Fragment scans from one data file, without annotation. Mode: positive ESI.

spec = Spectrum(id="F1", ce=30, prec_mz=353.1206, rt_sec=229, ms2={353.1207: 1000, 226.8442: 38})

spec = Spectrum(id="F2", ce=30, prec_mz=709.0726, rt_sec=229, ms2={226.8498: 1000, 283.0508: 191, 336.0531: 116})

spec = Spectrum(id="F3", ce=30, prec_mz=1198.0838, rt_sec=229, ms2={226.8456: 1000, 287.0445: 207, 823.0673: 195, 285.0470: 188, 226.8611: 127, 715.0658: 127, 179.0406: 101, 876.0665: 96, 340.0477: 95, 821.0684: 93, 338.0507: 88, 713.0660: 84, 825.0653: 81, 877.0717: 80})

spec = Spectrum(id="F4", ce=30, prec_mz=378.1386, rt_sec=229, ms2={216.0848: 1000, 215.0814: 510, 167.0703: 205, 378.1382: 94, 135.0440: 39, 107.0491: 33, 149.0597: 19, 198.0745: 13, 79.0543: 13})

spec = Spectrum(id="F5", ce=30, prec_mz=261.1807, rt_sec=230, ms2={144.1019: 1000, 118.0862: 250, 261.1806: 99, 216.1020: 24, 226.8567: 10})

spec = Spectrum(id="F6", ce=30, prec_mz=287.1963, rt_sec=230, ms2={144.1019: 1000, 287.1964: 295, 226.8496: 35})

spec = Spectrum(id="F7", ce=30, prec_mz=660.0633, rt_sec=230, ms2={226.8518: 1000})

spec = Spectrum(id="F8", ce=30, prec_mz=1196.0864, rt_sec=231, ms2={226.8489: 1000, 285.0475: 161})

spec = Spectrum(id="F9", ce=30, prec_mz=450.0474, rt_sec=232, ms2={226.8443: 1000, 226.8610: 284})

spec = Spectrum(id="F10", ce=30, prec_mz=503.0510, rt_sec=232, ms2={226.8532: 1000, 226.8375: 238})

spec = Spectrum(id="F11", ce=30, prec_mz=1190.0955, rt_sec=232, ms2={226.8517: 1000, 226.8427: 365, 226.8586: 215})

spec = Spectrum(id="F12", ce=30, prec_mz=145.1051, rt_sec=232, ms2={145.1052: 1000, 85.0842: 10, 99.0998: 9, 58.0652: 6})

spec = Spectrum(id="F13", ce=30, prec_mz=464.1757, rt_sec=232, ms2={62.0601: 1000, 226.8449: 76, 464.1764: 61})

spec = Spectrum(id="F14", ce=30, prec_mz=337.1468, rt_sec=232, ms2={337.1469: 1000, 226.8462: 24, 226.8488: 19, 162.0549: 7})

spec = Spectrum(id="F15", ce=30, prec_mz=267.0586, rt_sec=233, ms2={267.0587: 1000, 80.9479: 180, 82.9450: 96, 226.8499: 46, 198.8621: 37, 208.8909: 32, 226.8538: 27, 226.8568: 20, 226.8410: 16, 206.8937: 14, 100.0757: 13, 90.9765: 12, 226.8587: 12, 140.9034: 10})

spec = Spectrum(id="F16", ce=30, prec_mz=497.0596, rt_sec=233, ms2={226.8439: 1000})

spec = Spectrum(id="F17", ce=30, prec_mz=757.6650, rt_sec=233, ms2={490.6521: 1000, 80.9479: 602, 256.8206: 580, 488.6555: 566, 226.8439: 515, 543.6552: 458, 492.6501: 364, 545.6525: 323, 372.7382: 305, 254.8235: 305, 198.8621: 285, 196.8648: 259, 374.7348: 226, 258.8178: 219, 541.6577: 215, 82.9449: 213, 138.9064: 171, 226.8598: 170})

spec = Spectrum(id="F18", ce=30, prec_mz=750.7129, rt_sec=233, ms2={226.8473: 1000, 430.6968: 843, 226.8436: 763, 80.9480: 448, 432.6935: 405, 428.6988: 315, 226.8596: 288, 483.7003: 279, 538.7009: 235, 196.8651: 227, 536.7035: 205, 485.6971: 187, 254.8241: 173, 256.8216: 170, 198.8624: 150, 82.9451: 138})

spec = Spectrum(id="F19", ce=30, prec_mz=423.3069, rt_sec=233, ms2={226.8533: 1000, 423.3051: 919})

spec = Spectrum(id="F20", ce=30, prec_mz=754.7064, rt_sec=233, ms2={226.8541: 1000, 432.6937: 778, 434.6906: 485, 80.9480: 469, 430.6951: 409, 256.8212: 309, 226.8368: 256, 485.6969: 249, 198.8623: 229, 538.7010: 213, 196.8651: 212, 540.6970: 211, 82.9450: 188, 487.6943: 181})

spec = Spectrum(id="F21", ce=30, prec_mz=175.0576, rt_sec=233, ms2={175.0577: 1000, 114.0663: 37, 70.0652: 27, 116.0707: 11, 115.0867: 11})

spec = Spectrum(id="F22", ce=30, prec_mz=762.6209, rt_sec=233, ms2={548.6105: 1000, 80.9479: 819, 550.6077: 530, 430.6966: 525, 432.6936: 492, 256.8206: 414, 226.8521: 400, 546.6132: 396, 198.8621: 346, 196.8649: 334, 226.8552: 303, 601.6133: 296, 226.8433: 287, 82.9450: 262, 603.6110: 255, 254.8237: 222, 434.6914: 157, 314.7794: 150})

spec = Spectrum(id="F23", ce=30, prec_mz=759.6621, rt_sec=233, ms2={490.6520: 1000, 256.8209: 751, 545.6522: 650, 80.9479: 568, 258.8178: 466, 374.7348: 432, 543.6549: 411, 198.8619: 400, 254.8242: 331, 598.6547: 282, 226.8521: 261, 82.9449: 247, 547.6494: 238, 196.8651: 228, 488.6544: 221, 372.7380: 156, 140.9037: 146, 600.6519: 144})

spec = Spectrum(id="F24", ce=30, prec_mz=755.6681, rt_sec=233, ms2={488.6554: 1000, 226.8530: 887, 490.6525: 646, 80.9480: 556, 254.8236: 526, 256.8207: 518, 541.6590: 427, 543.6552: 394, 196.8652: 377, 226.8493: 278, 372.7383: 269, 486.6579: 260, 198.8622: 211, 138.9063: 180, 370.7415: 179, 596.6579: 177, 82.9450: 109, 374.7357: 104})

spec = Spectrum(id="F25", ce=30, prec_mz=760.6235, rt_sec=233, ms2={80.9480: 1000, 546.6142: 963, 548.6111: 962, 430.6970: 731, 196.8651: 477, 226.8422: 476, 256.8207: 426, 226.8449: 371, 432.6941: 366, 601.6137: 362, 254.8237: 361, 198.8621: 307, 226.8597: 282, 428.6986: 272, 599.6167: 269, 82.9450: 205, 314.7796: 160, 138.9065: 159})

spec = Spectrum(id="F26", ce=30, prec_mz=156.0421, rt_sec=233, ms2={156.0421: 1000, 110.0713: 66, 130.0628: 62, 138.0551: 50, 74.0965: 47, 114.0661: 44})

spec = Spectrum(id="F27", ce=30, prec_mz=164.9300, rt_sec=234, ms2={164.9300: 1000, 121.0648: 170, 62.9818: 141, 93.0699: 102, 95.0492: 46})

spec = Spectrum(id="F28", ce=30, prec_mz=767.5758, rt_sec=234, ms2={606.5692: 1000, 608.5662: 822, 80.9480: 675, 256.8206: 559, 226.8492: 306, 254.8235: 298, 226.8533: 292, 372.7378: 269, 198.8620: 251, 82.9450: 214, 374.7346: 212, 226.8421: 211, 196.8650: 193, 258.8176: 189, 604.5718: 173, 490.6523: 171, 226.8597: 125, 432.6935: 113})

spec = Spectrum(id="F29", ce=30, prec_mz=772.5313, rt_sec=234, ms2={666.5251: 1000, 664.5280: 705, 80.9479: 667, 256.8206: 368, 82.9450: 260, 226.8457: 255, 226.8536: 249, 198.8621: 241, 196.8650: 214, 254.8236: 205, 432.6934: 188, 258.8177: 159, 430.6964: 154, 226.8491: 132, 314.7796: 129, 372.7377: 128, 374.7345: 118, 138.9064: 116})

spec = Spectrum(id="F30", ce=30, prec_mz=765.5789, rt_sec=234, ms2={606.5693: 1000, 604.5723: 720, 80.9480: 676, 254.8237: 424, 256.8206: 395, 372.7380: 309, 196.8652: 302, 226.8547: 267, 198.8622: 188, 138.9064: 138, 430.6965: 135, 370.7412: 131, 82.9450: 121, 488.6548: 110, 374.7350: 105, 226.8414: 102, 258.8176: 101, 490.6521: 94})

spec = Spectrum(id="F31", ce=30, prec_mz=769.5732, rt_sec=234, ms2={608.5663: 1000, 610.5631: 612, 80.9480: 603, 256.8206: 459, 606.5696: 382, 226.8495: 370, 226.8462: 360, 258.8178: 326, 82.9450: 281, 374.7350: 258, 198.8622: 249, 254.8235: 208, 226.8539: 200, 372.7379: 178, 196.8650: 175, 138.9064: 134, 432.6935: 131, 490.6529: 130})

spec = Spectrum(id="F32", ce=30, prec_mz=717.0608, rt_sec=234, ms2={226.8497: 1000, 287.0450: 188})

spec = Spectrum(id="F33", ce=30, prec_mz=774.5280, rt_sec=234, ms2={668.5222: 1000, 666.5249: 951, 256.8206: 414, 82.9450: 366, 226.8453: 338, 226.8501: 330, 198.8620: 319, 258.8178: 257, 432.6938: 204, 196.8650: 178, 254.8236: 172, 664.5279: 165, 314.7794: 149, 374.7345: 148, 434.6905: 141, 200.8591: 138, 316.7766: 136, 140.9034: 114})

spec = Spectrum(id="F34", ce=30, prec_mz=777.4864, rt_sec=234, ms2={724.4836: 1000, 256.8206: 393, 722.4865: 324, 254.8235: 242, 198.8620: 216, 226.8496: 204, 82.9450: 189, 196.8650: 175, 258.8177: 162, 226.8443: 159, 372.7377: 148, 374.7347: 130, 765.5096: 110, 138.9064: 109, 432.6938: 93, 226.8553: 91, 140.9034: 81, 430.6971: 74})

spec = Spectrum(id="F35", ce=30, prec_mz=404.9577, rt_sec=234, ms2={289.0407: 1000, 229.0971: 354, 404.9579: 229, 87.9771: 118, 82.9450: 104, 80.9479: 59, 226.8551: 46, 229.0197: 46, 170.9698: 43, 229.1333: 40, 160.0368: 34, 218.9196: 33, 90.9767: 30, 226.8497: 28, 166.0840: 27, 199.0089: 26, 226.8413: 23, 208.8907: 22})

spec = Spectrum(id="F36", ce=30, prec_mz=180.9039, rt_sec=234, ms2={180.9041: 1000, 181.0754: 439, 181.0966: 262, 181.0854: 174, 181.1224: 122, 181.1698: 117, 181.1337: 111})

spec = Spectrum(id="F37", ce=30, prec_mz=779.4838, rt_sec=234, ms2={726.4807: 1000, 724.4838: 400, 256.8206: 395, 82.9450: 332, 258.8177: 255, 198.8621: 252, 226.8496: 220, 226.8526: 216, 196.8649: 172, 254.8236: 151, 374.7350: 145, 226.8453: 133, 138.9064: 105, 432.6933: 99, 140.9035: 98, 200.8591: 93, 372.7378: 87, 767.5068: 80})

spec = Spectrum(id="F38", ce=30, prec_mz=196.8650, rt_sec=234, ms2={80.9479: 1000, 125.1072: 82, 97.0886: 73, 82.0652: 26, 120.0443: 25, 160.0762: 17, 179.0815: 15, 162.0731: 14, 196.8652: 13, 96.0808: 11})

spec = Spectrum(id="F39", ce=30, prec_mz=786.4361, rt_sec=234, ms2={786.4354: 1000, 82.9450: 339, 256.8206: 258, 258.8177: 229, 198.8621: 212, 668.5225: 171, 670.5181: 158, 226.8452: 153, 200.8591: 125, 226.8562: 111, 140.9034: 109, 374.7349: 104, 196.8651: 102, 226.8409: 99, 434.6902: 78, 316.7763: 78, 260.8148: 76, 254.8237: 74})

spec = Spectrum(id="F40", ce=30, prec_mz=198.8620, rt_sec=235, ms2={80.9479: 1000, 82.9450: 485, 181.0722: 41, 171.0874: 33, 74.0965: 31, 125.1071: 25, 163.0866: 23, 181.0974: 22, 198.8623: 17, 135.0918: 15, 97.0886: 15, 70.0651: 15, 157.0720: 14, 121.0759: 13, 99.0442: 11})

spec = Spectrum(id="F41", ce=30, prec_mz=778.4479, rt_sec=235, ms2={778.4480: 1000, 254.8235: 549, 196.8651: 477, 662.5308: 374, 256.8206: 275, 138.9064: 223, 198.8620: 172, 82.9450: 161, 312.7823: 154, 370.7411: 143, 372.7380: 141, 430.6963: 134, 670.5188: 118, 226.8494: 102, 314.7796: 101, 428.6994: 97, 720.4897: 83, 660.5347: 67})

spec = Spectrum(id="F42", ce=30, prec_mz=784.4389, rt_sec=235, ms2={784.4388: 1000, 256.8206: 341, 82.9450: 314, 198.8621: 265, 258.8176: 222, 668.5223: 199, 666.5252: 190, 196.8651: 136, 254.8236: 124, 226.8524: 124, 374.7349: 105, 200.8590: 91, 314.7794: 88, 432.6934: 87, 140.9035: 85, 372.7375: 78, 226.8568: 77, 316.7762: 75})

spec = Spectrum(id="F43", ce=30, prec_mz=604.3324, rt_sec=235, ms2={604.3324: 1000, 331.2269: 309, 226.8519: 186, 543.2806: 160, 349.2377: 137, 271.2060: 99, 313.2166: 80, 525.2701: 79})

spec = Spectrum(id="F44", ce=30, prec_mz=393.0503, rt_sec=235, ms2={226.8462: 1000, 226.8492: 329, 113.0597: 96})

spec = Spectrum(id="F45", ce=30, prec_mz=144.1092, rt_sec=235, ms2={84.0809: 1000, 58.0652: 562, 98.0964: 542})

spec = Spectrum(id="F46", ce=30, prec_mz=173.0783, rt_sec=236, ms2={173.0784: 1000, 137.0708: 11, 146.0711: 11, 70.0652: 11})

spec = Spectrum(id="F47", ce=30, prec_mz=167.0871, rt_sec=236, ms2={167.0873: 1000, 101.1154: 27, 58.0652: 7, 121.0840: 7, 149.0712: 7})

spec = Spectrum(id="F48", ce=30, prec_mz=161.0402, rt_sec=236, ms2={117.0504: 1000, 161.0404: 859, 116.0471: 195, 72.0808: 23, 92.9809: 22, 88.0758: 21, 89.0791: 21, 90.9767: 20, 134.0713: 17, 90.0550: 14})

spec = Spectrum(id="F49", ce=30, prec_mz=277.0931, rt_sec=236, ms2={114.0661: 1000, 277.0928: 98, 118.0861: 13, 226.8485: 12})

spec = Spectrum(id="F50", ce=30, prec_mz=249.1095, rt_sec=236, ms2={249.1096: 1000, 226.8454: 259})

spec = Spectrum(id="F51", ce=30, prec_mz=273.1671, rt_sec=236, ms2={273.1671: 1000, 226.8440: 277, 226.8599: 75})

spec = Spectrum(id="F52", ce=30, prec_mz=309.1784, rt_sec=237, ms2={166.0837: 1000, 309.1785: 379, 100.1121: 13})

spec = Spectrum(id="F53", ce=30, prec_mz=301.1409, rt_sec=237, ms2={301.1411: 1000, 166.0838: 215, 165.0134: 200, 226.8548: 50, 226.8489: 37, 226.8568: 27, 226.8396: 24, 226.8434: 24, 226.8515: 15, 88.9974: 14, 245.0784: 14, 62.9818: 13, 221.0688: 13, 226.8464: 12, 120.9869: 12})

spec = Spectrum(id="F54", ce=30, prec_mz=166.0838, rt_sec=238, ms2={166.0836: 1000, 100.1121: 34, 124.0869: 15, 58.0652: 11, 120.0807: 6})

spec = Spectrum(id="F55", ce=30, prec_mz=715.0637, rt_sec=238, ms2={226.8526: 1000, 226.8412: 380, 226.8587: 276, 287.0441: 276, 285.0470: 171, 340.0467: 156, 179.0405: 150, 338.0501: 127, 177.0436: 106, 289.0414: 76, 342.0439: 74, 88.0635: 72})

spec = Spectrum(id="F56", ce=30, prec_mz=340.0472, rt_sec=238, ms2={226.8493: 1000, 226.8541: 928})

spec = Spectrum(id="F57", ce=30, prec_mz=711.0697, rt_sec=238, ms2={226.8492: 1000, 285.0468: 711, 338.0498: 431, 283.0500: 422, 391.0535: 361, 177.0434: 359, 226.8562: 346, 336.0531: 275, 226.8402: 252, 88.0637: 220, 179.0407: 216})

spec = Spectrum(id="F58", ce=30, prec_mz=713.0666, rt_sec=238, ms2={285.0470: 1000, 226.8571: 988, 226.8406: 913, 226.8546: 854, 287.0439: 639, 283.0499: 478, 179.0405: 423, 338.0502: 407, 340.0476: 361, 88.0636: 356, 177.0435: 345, 391.0537: 238, 393.0508: 171, 336.0533: 155, 181.0375: 130, 446.0539: 120})

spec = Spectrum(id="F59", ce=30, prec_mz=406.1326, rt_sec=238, ms2={230.1006: 1000, 229.0971: 504, 406.1321: 338, 226.8422: 70, 226.8596: 36, 212.0898: 22})

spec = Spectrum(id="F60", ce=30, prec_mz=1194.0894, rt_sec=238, ms2={226.8451: 1000, 226.8621: 228, 821.0673: 112, 226.8717: 109, 285.0467: 105, 338.0511: 95, 177.0436: 81})

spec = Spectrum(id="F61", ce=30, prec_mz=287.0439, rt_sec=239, ms2={144.1019: 1000, 226.8540: 57, 226.8382: 14})

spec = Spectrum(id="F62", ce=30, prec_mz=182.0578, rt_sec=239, ms2={182.0578: 1000, 110.0576: 175, 120.0783: 119, 98.0965: 83, 154.0723: 18})

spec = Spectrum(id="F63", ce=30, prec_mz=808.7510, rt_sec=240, ms2={216.9226: 1000, 672.7769: 469, 226.8465: 390, 90.9768: 384, 226.9514: 382, 226.8516: 345, 604.7892: 293, 536.8019: 220, 546.8307: 213, 740.7641: 203, 226.8410: 201, 158.9640: 199, 226.8578: 184, 206.8939: 157, 342.8689: 120, 614.8181: 102, 410.8557: 86, 682.8044: 84})

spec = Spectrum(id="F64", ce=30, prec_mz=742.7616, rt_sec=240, ms2={216.9225: 1000, 80.9479: 896, 90.9767: 669, 606.7865: 656, 218.9195: 497, 226.9512: 489, 538.7990: 435, 82.9450: 430, 674.7743: 367, 226.8490: 303, 226.8461: 275, 158.9640: 274, 470.8116: 224, 208.8907: 187, 480.8402: 154, 548.8278: 138, 344.8662: 98, 206.8940: 98})

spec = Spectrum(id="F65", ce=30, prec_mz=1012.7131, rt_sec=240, ms2={216.9225: 1000, 876.7375: 645, 740.7641: 511, 226.9516: 479, 808.7512: 477, 226.8571: 447, 226.8393: 335, 158.9639: 279, 410.8556: 248, 342.8688: 230, 206.8939: 186, 352.8968: 179, 750.7917: 176, 400.8265: 175, 944.7252: 163, 672.7772: 125, 332.8393: 83, 274.8816: 76})

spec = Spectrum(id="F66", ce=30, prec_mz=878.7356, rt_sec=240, ms2={216.9225: 1000, 742.7618: 814, 226.9514: 770, 226.8458: 632, 226.8495: 600, 674.7740: 556, 226.8555: 494, 218.9195: 434, 606.7864: 401, 158.9640: 309, 810.7483: 279, 226.8387: 251, 402.8245: 159, 616.8162: 157, 344.8661: 131, 208.8910: 127, 226.8606: 121, 684.8029: 118})

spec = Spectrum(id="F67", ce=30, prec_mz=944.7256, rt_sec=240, ms2={216.9227: 1000, 226.8524: 558, 226.9514: 532, 808.7508: 479, 740.7648: 464, 672.7767: 395, 158.9641: 250, 342.8684: 229, 206.8940: 204, 682.8044: 196, 410.8559: 166, 400.8275: 159, 876.7377: 151, 352.8978: 132, 750.7900: 117, 226.8384: 105, 226.8351: 85, 274.8818: 83})

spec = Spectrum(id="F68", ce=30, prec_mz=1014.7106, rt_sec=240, ms2={226.8491: 1000, 216.9226: 613, 226.9515: 542, 226.8423: 536, 742.7616: 525, 878.7360: 469, 810.7480: 400, 218.9195: 310, 226.8599: 308, 158.9641: 256, 412.8535: 173, 946.7222: 148, 344.8660: 143, 674.7739: 136, 402.8244: 136, 752.7898: 126, 352.8978: 122, 208.8909: 118})

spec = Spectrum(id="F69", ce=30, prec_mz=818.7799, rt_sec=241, ms2={216.9226: 1000, 226.9514: 635, 90.9768: 567, 682.8057: 562, 614.8181: 398, 546.8309: 347, 158.9641: 290, 226.8491: 279, 226.8456: 270, 226.8548: 260, 226.8519: 227, 226.8433: 206, 750.7936: 172, 556.8597: 152, 342.8687: 122, 352.8976: 120, 420.8847: 98, 410.8559: 95})

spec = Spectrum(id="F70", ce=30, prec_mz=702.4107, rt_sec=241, ms2={702.4123: 1000, 226.8481: 798, 89.0599: 222, 226.8457: 119, 226.8188: 93, 693.9225: 87})

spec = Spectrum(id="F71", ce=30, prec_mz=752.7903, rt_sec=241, ms2={90.9767: 1000, 226.9513: 902, 216.9226: 874, 616.8153: 719, 218.9196: 691, 80.9479: 620, 548.8280: 596, 82.9450: 583, 684.8030: 417, 158.9641: 401, 480.8406: 377, 226.8456: 286, 412.8533: 161, 490.8702: 145, 488.8730: 124, 208.8908: 119, 344.8656: 108, 226.8543: 105})

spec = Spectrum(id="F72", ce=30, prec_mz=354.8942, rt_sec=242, ms2={82.9450: 1000, 90.9767: 995, 218.9195: 706, 226.9514: 459, 226.8494: 379, 138.0550: 270, 158.9641: 230, 226.8456: 171, 226.8528: 164, 226.8425: 160, 226.8586: 155, 226.8554: 135, 139.0582: 99, 226.8391: 62, 80.9479: 62, 170.9699: 31, 228.9558: 21, 216.9226: 21})

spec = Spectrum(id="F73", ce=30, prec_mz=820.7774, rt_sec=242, ms2={226.9514: 1000, 226.8474: 892, 226.8548: 787, 90.9768: 767, 684.8026: 750, 226.8501: 709, 216.9226: 694, 218.9194: 659, 548.8286: 606, 616.8149: 506, 158.9641: 441, 752.7902: 271, 226.8389: 268, 412.8528: 155, 344.8658: 136, 558.8573: 125, 556.8605: 120, 352.8977: 93})

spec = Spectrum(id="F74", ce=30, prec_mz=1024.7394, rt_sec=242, ms2={226.9513: 1000, 752.7903: 848, 226.8538: 663, 216.9226: 652, 820.7774: 602, 888.7647: 601, 218.9195: 600, 158.9641: 535, 226.8509: 509, 226.8469: 480, 226.8419: 294, 226.8577: 292, 412.8530: 275, 684.8038: 252, 352.8975: 212, 354.8947: 192, 344.8659: 191, 956.7521: 190})
